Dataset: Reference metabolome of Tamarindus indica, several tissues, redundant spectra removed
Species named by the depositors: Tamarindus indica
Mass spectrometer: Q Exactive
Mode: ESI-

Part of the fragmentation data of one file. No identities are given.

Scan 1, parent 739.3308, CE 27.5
peak_list = {59.0136: 49, 60.9931: 13, 61.9883: 999, 71.0138: 20, 80.9651: 22, 85.0297: 18, 87.0087: 19, 88.9880: 84, 89.0243: 15, 96.9602: 18, 101.0246: 15, 116.9286: 12, 123.0454: 21, 125.0245: 13, 207.1016: 13, 209.1181: 85, 211.1339: 12, 225.1129: 32, 227.1294: 26, 259.1549: 28, 671.3289: 19, 739.3334: 96}

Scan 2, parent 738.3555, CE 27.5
peak_list = {61.9883: 999}

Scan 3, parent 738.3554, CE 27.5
peak_list = {61.9883: 999, 209.1184: 41, 293.2126: 16}

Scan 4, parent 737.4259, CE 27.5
peak_list = {61.9882: 316, 70.9845: 201, 70.9877: 193, 78.9591: 410, 151.8071: 201, 167.9789: 156, 199.1337: 685, 200.1392: 174, 209.1181: 313, 222.0455: 148, 223.1334: 262, 255.2336: 999, 277.2150: 362, 279.2329: 554, 281.2480: 300, 427.8458: 193, 541.2858: 180, 663.4400: 278, 687.4522: 227, 737.4174: 261}

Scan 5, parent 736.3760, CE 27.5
peak_list = {61.9883: 999, 209.1179: 12, 211.1342: 10}

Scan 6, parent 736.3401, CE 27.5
peak_list = {61.9883: 999, 197.1184: 15}

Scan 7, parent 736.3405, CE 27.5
peak_list = {61.9883: 999}

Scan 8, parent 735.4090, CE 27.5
peak_list = {61.9881: 345, 68.0921: 141, 78.9590: 278, 152.9956: 144, 221.1192: 142, 225.1127: 186, 255.2336: 999, 277.2167: 605, 278.2205: 311, 372.4199: 162, 462.4428: 166, 499.1976: 176, 699.4352: 331, 706.6592: 152, 735.4103: 570}

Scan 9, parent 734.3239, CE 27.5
peak_list = {61.9883: 999, 197.1183: 13, 273.1715: 10}

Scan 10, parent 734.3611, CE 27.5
peak_list = {61.9883: 999, 211.1339: 23}

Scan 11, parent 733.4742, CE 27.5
peak_list = {59.0137: 14, 61.9883: 505, 88.9881: 26, 111.0815: 11, 165.1285: 170, 183.1390: 798, 184.1424: 39, 209.1183: 40, 227.1288: 999, 228.1316: 40}

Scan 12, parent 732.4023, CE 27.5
peak_list = {61.9883: 999}
